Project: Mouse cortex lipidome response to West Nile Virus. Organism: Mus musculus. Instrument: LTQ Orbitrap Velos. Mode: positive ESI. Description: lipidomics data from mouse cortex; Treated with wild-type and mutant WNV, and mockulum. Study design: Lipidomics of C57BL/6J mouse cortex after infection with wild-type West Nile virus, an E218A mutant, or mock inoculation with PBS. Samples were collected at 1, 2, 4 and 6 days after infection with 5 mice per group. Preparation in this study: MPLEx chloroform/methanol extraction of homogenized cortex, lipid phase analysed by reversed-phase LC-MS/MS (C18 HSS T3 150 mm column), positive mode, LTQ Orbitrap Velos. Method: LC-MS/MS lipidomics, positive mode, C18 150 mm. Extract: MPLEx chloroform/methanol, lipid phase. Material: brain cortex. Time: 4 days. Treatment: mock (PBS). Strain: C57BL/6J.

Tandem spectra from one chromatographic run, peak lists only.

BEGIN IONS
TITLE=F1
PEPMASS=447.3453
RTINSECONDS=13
99.1346 12
141.0640 58
289.1382 100
307.1638 36
401.9319 5
429.0079 8
430.3224 7
431.0940 38
END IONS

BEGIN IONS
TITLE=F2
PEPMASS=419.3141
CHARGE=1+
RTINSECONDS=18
127.0391 61
148.9095 19
274.2473 8
275.0629 100
293.1268 49
356.2981 5
361.1676 4
374.2705 17
401.2189 9
402.2432 14
END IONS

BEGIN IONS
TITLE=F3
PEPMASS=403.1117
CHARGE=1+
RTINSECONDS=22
317.9480 7
358.0531 100
367.4014 4
384.7526 30
385.7120 20
END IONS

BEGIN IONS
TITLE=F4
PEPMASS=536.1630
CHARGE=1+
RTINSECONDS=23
149.0444 57
167.0547 15
221.0831 14
223.0630 10
225.0417 5
239.0942 5
281.0501 78
299.0607 100
341.0166 9
344.9750 23
359.0272 17
415.0351 49
END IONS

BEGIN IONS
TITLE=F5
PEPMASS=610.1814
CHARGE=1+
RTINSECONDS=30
149.0444 19
221.0838 31
239.0940 12
281.0506 17
285.0087 37
299.0614 20
344.9756 8
355.0690 100
400.9831 11
415.0349 9
418.9937 7
END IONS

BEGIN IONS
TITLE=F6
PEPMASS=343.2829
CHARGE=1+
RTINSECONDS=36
101.0101 28
119.0109 43
199.0294 7
203.1990 13
231.1559 100
240.2006 63
243.0096 75
256.9139 7
259.0728 8
284.9172 16
298.0785 38
298.9619 17
325.0096 63
325.9309 17
END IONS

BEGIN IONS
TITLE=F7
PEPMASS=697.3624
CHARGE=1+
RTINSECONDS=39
305.3167 41
323.3056 100
339.9267 13
592.7849 13
599.4180 32
609.3352 12
611.8455 13
612.8401 16
634.6018 18
652.8041 13
662.1348 11
679.0867 32
679.7811 30
680.4424 96
END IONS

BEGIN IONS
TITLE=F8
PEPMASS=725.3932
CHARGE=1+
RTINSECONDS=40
340.0486 14
351.3125 100
351.9549 12
627.6493 13
640.7942 15
662.6768 10
666.4037 19
680.8802 12
698.3215 18
703.6833 20
706.4268 12
707.5748 68
708.3326 50
718.1534 10
END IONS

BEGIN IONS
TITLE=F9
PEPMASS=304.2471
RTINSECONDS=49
96.8695 6
113.9637 6
128.9530 18
137.0398 6
164.9200 100
218.8646 33
220.1080 6
291.7644 6
END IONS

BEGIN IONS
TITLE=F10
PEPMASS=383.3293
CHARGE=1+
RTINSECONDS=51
165.0032 7
191.1351 8
247.1427 17
257.2670 7
320.7939 8
325.0733 12
338.1078 18
339.0006 19
340.7094 12
346.9749 9
364.7322 33
365.3720 100
366.3248 8
367.7589 7
END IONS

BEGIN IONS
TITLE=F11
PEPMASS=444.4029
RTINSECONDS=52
191.0879 14
221.1140 6
269.7898 7
287.1372 8
353.2943 12
358.7994 19
364.1849 6
367.4471 8
385.8447 6
399.1032 100
400.0686 15
400.9632 12
427.3565 22
429.2150 10
END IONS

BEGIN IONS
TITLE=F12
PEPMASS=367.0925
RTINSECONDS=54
117.1581 6
175.0879 6
233.1488 7
251.2414 8
266.9690 6
282.0282 8
282.8915 7
293.9485 18
308.9531 100
322.1410 14
323.0150 9
340.1688 31
349.1123 35
350.0967 7
END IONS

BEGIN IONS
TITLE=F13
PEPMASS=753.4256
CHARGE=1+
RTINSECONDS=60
340.0964 22
361.2698 30
379.3491 74
568.9524 35
635.1464 21
655.6346 23
689.7888 19
691.1495 26
693.3147 31
708.6338 51
709.3804 22
723.2142 22
735.5341 49
736.3375 100
END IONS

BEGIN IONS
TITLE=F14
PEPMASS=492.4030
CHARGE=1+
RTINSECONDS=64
383.9796 5
385.0515 11
406.9174 11
429.1978 9
431.9828 7
447.2754 100
447.9701 8
474.0578 12
475.0614 5
476.0898 5
END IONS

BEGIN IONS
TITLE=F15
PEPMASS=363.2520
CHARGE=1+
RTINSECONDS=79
99.0700 32
149.0057 18
247.0902 100
265.0542 21
344.9387 17
345.8725 7
END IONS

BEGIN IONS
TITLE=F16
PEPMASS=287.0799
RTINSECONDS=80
177.0140 100
222.9227 4
241.9937 11
245.2802 4
269.2978 11
END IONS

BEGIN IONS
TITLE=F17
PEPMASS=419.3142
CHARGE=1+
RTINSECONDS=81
127.0196 48
148.9130 15
166.9769 5
261.1253 4
273.9149 7
275.0349 100
293.1205 37
334.8825 6
374.9530 6
400.9040 7
401.9969 7
END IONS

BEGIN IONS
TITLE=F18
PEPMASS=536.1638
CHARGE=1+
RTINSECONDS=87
149.0444 64
167.0548 12
221.0838 14
223.0628 11
225.0410 4
239.0946 5
281.0502 79
299.0606 100
326.9643 4
341.0166 8
344.9750 23
359.0274 13
415.0348 46
END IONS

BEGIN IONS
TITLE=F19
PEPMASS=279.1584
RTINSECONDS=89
149.0302 21
166.9662 6
205.0531 100
243.2002 5
261.1777 15
END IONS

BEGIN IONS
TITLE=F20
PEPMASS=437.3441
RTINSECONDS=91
212.8708 6
322.8960 60
324.8105 59
326.0984 6
326.8739 12
351.8931 5
352.9492 9
376.9303 9
391.1668 18
392.2785 100
393.0594 8
419.2762 8
END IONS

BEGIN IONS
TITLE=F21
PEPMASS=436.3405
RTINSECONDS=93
93.1216 7
98.9840 100
128.9529 16
137.1175 5
164.9749 6
210.9498 28
212.9472 11
221.0883 5
221.9330 5
260.0789 5
316.8719 5
324.9040 6
326.9303 5
365.9434 6
END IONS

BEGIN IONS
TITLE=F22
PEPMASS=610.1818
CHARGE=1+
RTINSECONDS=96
149.0444 21
221.0836 31
239.0940 11
281.0503 16
285.0086 41
299.0607 18
344.9760 7
355.0687 100
400.9841 10
415.0358 7
418.9947 8
END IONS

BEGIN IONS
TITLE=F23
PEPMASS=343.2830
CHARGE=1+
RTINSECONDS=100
101.0364 13
118.9760 28
199.0760 8
231.1053 100
240.2102 26
243.0793 57
258.9939 19
273.2597 10
280.2346 10
281.2195 8
285.9000 7
307.9794 9
324.8907 50
326.1185 11
END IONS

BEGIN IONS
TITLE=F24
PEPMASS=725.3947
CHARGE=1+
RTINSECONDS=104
333.4113 29
351.3807 100
627.4115 29
637.3258 11
639.5984 13
640.9512 13
666.5310 15
667.5255 12
680.8016 31
681.8656 11
705.7808 14
706.8800 21
707.5439 55
708.4080 54
END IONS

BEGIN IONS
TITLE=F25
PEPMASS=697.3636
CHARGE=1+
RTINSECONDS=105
305.2854 12
323.3622 100
340.0337 28
392.9414 12
451.0663 10
512.5278 19
599.6813 31
612.8793 10
633.7603 11
634.9376 16
641.6259 18
652.5670 35
679.2082 49
680.2985 97
END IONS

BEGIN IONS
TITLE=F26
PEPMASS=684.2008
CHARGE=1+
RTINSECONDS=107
149.0446 37
221.0835 38
225.0423 27
227.0656 7
239.0953 16
245.7226 7
281.0521 13
285.0089 29
299.0611 19
341.0162 64
355.0687 54
359.0273 100
400.9846 8
429.0875 33
END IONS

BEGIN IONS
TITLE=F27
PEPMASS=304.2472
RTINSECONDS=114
98.0239 5
106.8629 6
128.9533 16
164.9202 100
218.8643 24
219.8642 7
233.0589 8
252.7348 5
253.0380 5
277.8371 6
281.7129 7
END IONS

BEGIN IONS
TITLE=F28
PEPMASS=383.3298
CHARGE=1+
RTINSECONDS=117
156.9988 9
163.1302 8
189.1508 10
239.2754 9
247.2871 18
253.1672 8
285.0793 10
298.7945 25
309.2635 13
322.8830 12
338.8299 28
346.8753 28
365.1105 100
365.9539 10
END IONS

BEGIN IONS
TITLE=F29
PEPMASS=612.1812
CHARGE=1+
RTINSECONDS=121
149.0437 20
221.0836 33
223.0811 11
239.0943 15
281.0504 13
283.0457 9
285.0078 19
287.0048 17
301.0596 10
355.0683 54
356.0701 37
357.0656 100
402.9782 10
417.0293 14
END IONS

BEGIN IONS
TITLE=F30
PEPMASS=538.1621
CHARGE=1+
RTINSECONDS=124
280.9522 11
282.0683 5
282.9520 10
505.1070 43
520.0211 7
521.1130 100
END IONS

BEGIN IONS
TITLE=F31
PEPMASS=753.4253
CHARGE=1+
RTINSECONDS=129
339.9656 23
361.4267 45
379.2819 100
392.3338 22
529.2765 19
613.1093 18
635.3228 26
667.4202 35
668.6649 25
694.9243 29
709.3694 45
723.6538 21
735.3379 52
736.1653 96
END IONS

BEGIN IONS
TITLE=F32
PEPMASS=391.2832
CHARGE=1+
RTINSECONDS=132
113.0671 28
148.9582 89
166.9760 19
261.0181 24
279.1170 100
END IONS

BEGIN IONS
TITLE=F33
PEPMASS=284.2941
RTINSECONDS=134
186.1175 4
199.1725 5
200.2421 5
214.1147 4
222.9512 5
239.1149 22
242.9891 5
249.2539 22
266.1813 58
267.3279 100
END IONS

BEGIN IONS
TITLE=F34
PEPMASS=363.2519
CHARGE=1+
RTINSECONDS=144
99.0933 29
148.9164 21
247.0508 100
265.1006 25
326.9818 4
344.9166 21
345.9144 6
END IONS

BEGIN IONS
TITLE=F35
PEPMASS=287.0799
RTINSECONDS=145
176.9874 100
241.9366 12
269.0439 13
270.0725 6
END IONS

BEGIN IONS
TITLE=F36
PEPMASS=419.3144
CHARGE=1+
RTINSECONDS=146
126.9869 56
148.9449 17
275.0445 100
293.1108 44
373.9513 4
374.8459 5
400.8696 4
END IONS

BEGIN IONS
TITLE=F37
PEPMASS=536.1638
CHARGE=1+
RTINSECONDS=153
149.0444 60
167.0548 14
221.0834 9
223.0626 10
239.0936 5
281.0502 79
299.0607 100
341.0173 7
344.9750 21
359.0269 15
415.0349 46
END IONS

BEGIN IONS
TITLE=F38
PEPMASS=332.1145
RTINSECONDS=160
98.9839 7
104.9506 6
136.0614 20
154.0363 6
209.9637 6
213.1631 6
215.0791 5
248.2005 9
288.9695 6
290.2472 100
300.1044 6
314.0808 11
324.7147 6
END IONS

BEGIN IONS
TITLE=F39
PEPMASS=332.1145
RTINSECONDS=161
178.9900 5
189.0381 100
197.0983 5
232.0909 5
250.1336 7
252.0377 6
269.1179 17
276.2096 4
279.1473 4
287.0521 68
290.2682 61
292.7073 9
314.1957 43
315.1379 15
END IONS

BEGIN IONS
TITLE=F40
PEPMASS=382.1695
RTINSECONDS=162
219.0365 18
247.2575 8
265.1877 13
284.0746 13
297.1944 8
302.9387 9
308.9651 83
310.2418 100
319.2025 12
337.2011 32
340.3254 10
347.2947 16
364.1762 86
365.3323 16
END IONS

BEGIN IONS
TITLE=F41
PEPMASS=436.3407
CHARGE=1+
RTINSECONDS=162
98.9839 100
106.8624 5
136.0611 7
153.9925 5
210.9490 17
212.9458 13
229.0026 7
244.8946 4
362.2410 4
430.0721 4
END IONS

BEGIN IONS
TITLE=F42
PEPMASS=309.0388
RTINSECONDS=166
121.1221 12
146.9823 8
165.1310 11
175.0312 11
180.1455 13
231.0591 24
246.1999 12
253.1731 13
265.0952 10
277.1464 18
281.1360 18
290.3291 11
291.1300 100
292.1577 36
END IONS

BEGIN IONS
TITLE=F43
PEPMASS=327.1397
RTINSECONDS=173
89.0551 10
133.0543 51
171.0888 6
174.9674 14
177.0730 29
221.1455 20
239.1995 14
250.9788 100
253.0071 6
269.0989 14
271.0120 12
282.1609 11
283.2604 16
309.2434 75
END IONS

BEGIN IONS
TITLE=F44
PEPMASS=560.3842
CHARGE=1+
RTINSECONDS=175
291.0948 4
292.0331 6
435.1790 6
469.2867 4
479.1782 7
487.2421 7
497.2408 21
515.2471 55
525.3718 6
541.5162 5
542.3005 30
543.2617 100
544.0701 8
551.6565 13
END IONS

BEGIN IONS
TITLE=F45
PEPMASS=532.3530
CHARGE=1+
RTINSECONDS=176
375.1707 100
431.2333 82
487.2957 29
532.3526 5
END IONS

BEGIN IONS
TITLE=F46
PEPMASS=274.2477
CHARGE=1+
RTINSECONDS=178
139.0573 53
142.0696 100
196.1107 7
END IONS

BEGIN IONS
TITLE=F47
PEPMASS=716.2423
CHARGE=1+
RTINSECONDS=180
268.0632 81
425.1384 20
450.2945 16
455.2530 15
505.3899 15
531.4561 17
563.2943 50
610.1992 15
652.4435 18
670.3641 23
671.4390 51
693.2229 18
698.5491 100
699.4822 66
END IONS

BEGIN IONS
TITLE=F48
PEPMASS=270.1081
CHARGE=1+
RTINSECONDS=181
136.0614 100
137.0648 33
138.0680 12
270.1084 46
END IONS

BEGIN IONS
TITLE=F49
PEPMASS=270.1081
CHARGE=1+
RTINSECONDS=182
135.9796 100
136.9615 43
137.9717 24
END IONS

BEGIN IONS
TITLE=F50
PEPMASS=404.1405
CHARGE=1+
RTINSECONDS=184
245.0850 7
259.1822 9
268.0674 15
269.0885 10
301.2101 7
309.1659 11
340.1252 10
341.1780 44
345.1660 9
359.1871 18
368.1049 16
369.2260 21
386.2278 100
387.1178 33
END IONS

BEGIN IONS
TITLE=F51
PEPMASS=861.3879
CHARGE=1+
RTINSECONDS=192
238.1013 50
268.1478 62
594.3428 38
620.6260 24
652.3517 23
675.7047 21
676.6813 100
705.7120 22
753.1725 21
818.6498 26
831.9528 38
843.6030 99
844.5358 28
847.8247 22
END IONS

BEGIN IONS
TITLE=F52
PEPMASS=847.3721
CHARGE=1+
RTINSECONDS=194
215.1172 17
348.2936 16
395.2917 15
551.7196 19
552.5765 17
575.3462 24
662.6442 52
711.5023 25
724.7007 26
750.0267 18
784.5354 62
789.2936 19
812.6066 19
829.6090 100
END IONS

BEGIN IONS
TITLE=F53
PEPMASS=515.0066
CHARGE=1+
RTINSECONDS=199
104.9921 37
120.9660 5
186.9949 100
202.9687 11
268.9979 49
284.9719 4
END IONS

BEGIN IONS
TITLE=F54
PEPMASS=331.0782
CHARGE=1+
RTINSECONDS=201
177.0115 7
197.2396 7
227.0996 19
235.0570 8
249.0119 48
253.0777 44
254.9440 30
257.1385 7
266.8673 8
271.0724 100
278.0860 7
286.6915 9
298.1040 27
313.2719 13
END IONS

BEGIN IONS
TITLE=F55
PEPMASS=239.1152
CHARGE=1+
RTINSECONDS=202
104.9924 6
133.0856 100
144.9281 5
151.0963 7
177.1114 9
180.0656 5
195.1214 6
196.9850 6
198.8647 5
208.0605 12
215.9941 8
221.0906 8
239.1157 93
END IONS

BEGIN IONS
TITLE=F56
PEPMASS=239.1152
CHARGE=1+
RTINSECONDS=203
89.0308 17
133.0273 100
151.0478 10
177.1112 33
195.1341 9
221.0699 16
END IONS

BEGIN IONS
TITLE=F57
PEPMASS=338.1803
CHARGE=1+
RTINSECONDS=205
226.2531 6
233.1565 22
240.1616 5
267.3109 12
275.0684 100
293.0629 69
303.2787 25
306.1543 8
320.1736 14
321.3031 47
END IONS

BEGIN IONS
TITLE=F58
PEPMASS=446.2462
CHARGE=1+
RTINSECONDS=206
112.1242 1
144.9272 2
148.0623 1
161.9967 1
176.8145 1
178.2233 1
193.0509 1
221.1099 23
252.7397 1
321.1435 2
353.3383 1
359.9458 1
439.3012 2
446.2456 100
END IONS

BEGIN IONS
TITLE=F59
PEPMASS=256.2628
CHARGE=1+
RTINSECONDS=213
102.1391 5
124.1422 5
144.0801 10
167.9079 5
195.1460 9
198.1390 6
200.1766 13
202.2003 7
221.0118 5
224.1131 8
228.1838 6
238.1592 100
239.1343 46
240.1619 5
END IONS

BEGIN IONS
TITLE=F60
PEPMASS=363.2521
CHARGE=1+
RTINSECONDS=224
95.9837 9
136.0602 10
148.9052 10
149.0228 100
174.1484 11
187.1654 11
215.9654 13
221.1099 19
222.1145 27
301.3172 10
319.1673 25
331.1728 20
END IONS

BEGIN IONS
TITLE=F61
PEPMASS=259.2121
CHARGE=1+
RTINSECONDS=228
135.1758 10
145.0898 10
147.0757 30
174.9883 38
197.0894 15
201.0464 27
213.0954 18
214.0889 11
216.0879 9
222.1788 21
227.0938 38
231.2594 9
241.0734 100
242.1346 31
END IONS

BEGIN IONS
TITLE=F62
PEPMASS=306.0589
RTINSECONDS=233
174.0381 100
262.1365 14
288.0684 12
289.1778 9
END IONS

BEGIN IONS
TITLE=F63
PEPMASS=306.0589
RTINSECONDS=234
174.0066 36
175.0586 5
187.0447 6
222.1881 7
225.1104 9
243.2090 5
246.0867 7
249.9244 7
261.1650 15
262.0754 15
271.2370 5
274.0788 6
288.0637 100
289.2261 46
END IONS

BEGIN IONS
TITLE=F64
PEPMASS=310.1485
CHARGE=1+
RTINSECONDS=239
233.0571 7
247.0909 9
257.1710 6
265.0215 20
266.0001 5
275.0953 32
292.1202 91
293.1698 100
END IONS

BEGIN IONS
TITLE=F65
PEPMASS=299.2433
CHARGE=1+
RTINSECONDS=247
106.0649 30
139.0738 17
153.0085 17
199.0737 29
214.0062 80
223.2179 19
236.2008 34
239.1101 83
240.2425 17
260.3088 18
264.2430 18
281.1881 37
281.2194 45
282.2060 100
END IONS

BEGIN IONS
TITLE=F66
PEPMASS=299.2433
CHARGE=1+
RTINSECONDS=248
142.9834 7
155.1089 10
171.1714 11
191.2129 6
199.1299 61
210.0312 12
239.1675 43
241.2185 70
243.2335 12
255.9444 6
264.1856 15
267.1890 42
281.2182 44
282.2424 100
END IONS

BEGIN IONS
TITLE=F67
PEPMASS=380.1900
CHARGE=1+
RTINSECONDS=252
157.1331 5
206.0542 7
235.0801 34
362.1794 100
END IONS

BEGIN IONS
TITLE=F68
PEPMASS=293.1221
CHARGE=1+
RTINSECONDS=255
123.0883 10
137.0553 25
145.1900 7
167.0322 5
193.2377 100
199.1047 8
202.1550 13
223.1051 7
235.2269 5
249.0995 8
250.1391 14
258.2113 7
275.1010 85
276.2387 42
END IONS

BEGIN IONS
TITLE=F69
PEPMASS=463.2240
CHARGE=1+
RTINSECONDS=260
197.0999 7
249.0444 11
254.1222 15
378.0890 11
387.0495 12
398.0331 11
400.1786 35
403.1533 7
404.9704 19
418.8508 11
431.1459 9
444.3257 10
445.3167 83
446.1471 100
END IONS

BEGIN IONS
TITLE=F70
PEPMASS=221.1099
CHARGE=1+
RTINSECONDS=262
90.0853 9
95.1209 8
129.0111 5
130.0229 7
140.1247 8
146.9889 8
161.1945 19
175.0695 73
186.1540 7
193.1203 36
203.1205 100
204.1488 21
END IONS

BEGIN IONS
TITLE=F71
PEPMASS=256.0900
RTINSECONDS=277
197.1308 7
207.0214 14
211.0105 22
220.0140 7
224.9479 21
237.0625 22
238.0239 100
239.1068 12
END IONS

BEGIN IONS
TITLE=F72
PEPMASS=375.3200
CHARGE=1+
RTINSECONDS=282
128.9530 6
171.1485 11
172.1326 4
172.1523 5
204.0569 13
205.0602 16
233.0832 67
234.0867 100
235.0805 17
END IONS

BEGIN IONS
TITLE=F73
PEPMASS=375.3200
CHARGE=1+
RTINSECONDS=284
172.0187 100
212.1295 38
233.0566 12
234.0843 10
235.1400 12
257.1161 5
270.2534 6
289.9946 5
293.0484 5
294.2357 73
312.1068 65
330.2732 24
357.2224 35
358.1909 10
END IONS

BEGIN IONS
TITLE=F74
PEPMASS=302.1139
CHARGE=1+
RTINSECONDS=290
201.1481 10
203.2599 16
216.8088 19
221.0789 28
231.0040 17
239.1534 23
256.1602 24
257.0594 33
258.0788 15
261.2302 10
266.0954 8
270.1540 21
284.2367 100
285.2023 63
END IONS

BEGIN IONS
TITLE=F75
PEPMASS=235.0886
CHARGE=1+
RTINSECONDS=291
117.9392 8
123.0674 5
131.1080 5
135.0700 10
165.1547 9
175.1297 18
176.9821 7
178.1417 5
189.0883 39
191.0537 10
193.0994 17
199.1457 9
217.1144 100
218.0777 13
END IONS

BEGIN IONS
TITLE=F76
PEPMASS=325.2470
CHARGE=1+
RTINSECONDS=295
255.1984 10
262.2501 4
272.2023 28
273.1440 20
290.1298 100
291.1601 10
307.1897 52
308.1733 68
END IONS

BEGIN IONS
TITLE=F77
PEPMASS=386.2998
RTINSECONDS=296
219.1928 10
249.2377 8
300.9785 8
305.2407 9
310.1294 10
323.1647 19
328.3574 30
340.4090 23
341.1615 90
342.1011 7
350.2699 27
351.4067 9
368.2542 100
369.2382 25
END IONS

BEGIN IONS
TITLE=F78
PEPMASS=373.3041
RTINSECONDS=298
128.9526 5
151.0749 5
171.1487 16
187.0958 12
202.0411 8
204.0563 19
233.0833 100
290.0930 12
356.1362 4
357.1719 7
373.3034 7
END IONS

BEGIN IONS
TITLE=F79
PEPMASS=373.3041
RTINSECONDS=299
172.1387 4
227.2083 9
228.1906 7
233.0973 20
243.1644 6
257.1393 4
290.0334 21
292.1645 20
302.0988 5
310.2276 34
328.2161 100
355.1603 35
356.2480 31
357.1183 12
END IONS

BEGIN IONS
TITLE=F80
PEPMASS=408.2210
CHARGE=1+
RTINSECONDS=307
97.0533 4
249.0872 4
251.0715 5
267.2064 4
345.1927 14
363.1395 30
376.4164 4
389.2704 5
390.2148 100
391.1469 45
END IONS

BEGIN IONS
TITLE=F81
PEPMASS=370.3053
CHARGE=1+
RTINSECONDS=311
284.9659 22
292.2325 10
307.0889 59
310.3385 23
314.1343 10
324.0280 10
325.1503 100
325.8488 17
326.9766 14
328.0770 25
335.2820 11
338.2057 16
352.3333 74
353.3419 64
END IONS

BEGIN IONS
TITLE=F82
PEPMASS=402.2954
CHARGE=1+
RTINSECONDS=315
274.2289 6
292.1694 4
303.2121 5
304.1779 7
321.2023 10
339.2355 100
357.1389 86
384.2886 15
385.2422 13
END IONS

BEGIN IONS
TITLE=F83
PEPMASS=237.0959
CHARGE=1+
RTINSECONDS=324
96.0340 24
97.1175 5
142.0608 11
154.0336 31
170.0285 17
177.1422 7
179.0145 9
181.0211 20
193.1852 5
194.9916 100
205.9903 13
208.0950 50
209.0377 8
219.1998 67
END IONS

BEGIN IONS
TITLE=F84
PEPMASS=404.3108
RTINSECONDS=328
185.0575 14
212.1758 7
228.1085 9
233.0563 5
247.0539 50
276.1815 34
294.1872 20
323.2531 5
341.1615 20
359.1452 40
386.1859 100
387.1464 9
END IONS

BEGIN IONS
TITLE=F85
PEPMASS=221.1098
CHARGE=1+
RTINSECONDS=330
119.1014 54
120.9653 27
141.0020 24
147.0889 9
157.1673 39
171.1776 48
175.1626 73
179.1139 25
183.1584 12
185.1437 28
192.1778 26
193.1864 28
203.2344 100
204.1934 79
END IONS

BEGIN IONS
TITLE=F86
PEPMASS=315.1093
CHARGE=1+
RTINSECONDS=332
129.0860 14
143.1329 11
171.2159 14
172.1770 17
186.1637 11
187.1228 10
203.0565 9
243.0946 84
255.1181 11
269.2389 12
270.0727 18
271.1352 15
297.1165 100
298.2261 18
END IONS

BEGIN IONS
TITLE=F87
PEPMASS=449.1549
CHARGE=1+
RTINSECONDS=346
224.1550 8
232.9924 11
235.0772 6
263.1972 8
364.0921 10
375.2118 11
391.1360 10
393.1674 53
404.0649 7
404.9540 9
413.1490 18
417.2421 8
431.1902 100
432.2118 16
END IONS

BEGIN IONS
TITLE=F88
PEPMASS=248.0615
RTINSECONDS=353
213.1126 14
231.1129 100
END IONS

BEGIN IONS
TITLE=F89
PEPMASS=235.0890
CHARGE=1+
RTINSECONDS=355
122.0594 7
132.0718 18
147.1063 5
152.0355 10
153.0058 7
162.1565 8
165.0326 5
181.0468 55
193.1736 35
199.1640 13
206.1817 11
217.1429 100
218.0789 24
END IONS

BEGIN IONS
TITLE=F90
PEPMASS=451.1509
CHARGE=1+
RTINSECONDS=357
224.1613 6
243.1205 5
266.2727 7
366.0225 5
374.8914 4
387.1761 5
388.1725 15
393.2014 9
406.8693 6
415.2106 11
419.2825 13
433.1488 100
433.8598 11
442.2919 6
END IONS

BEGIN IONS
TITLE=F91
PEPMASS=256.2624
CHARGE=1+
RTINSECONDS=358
110.9852 7
181.0818 4
200.0706 19
209.0255 40
238.0334 100
239.0254 4
END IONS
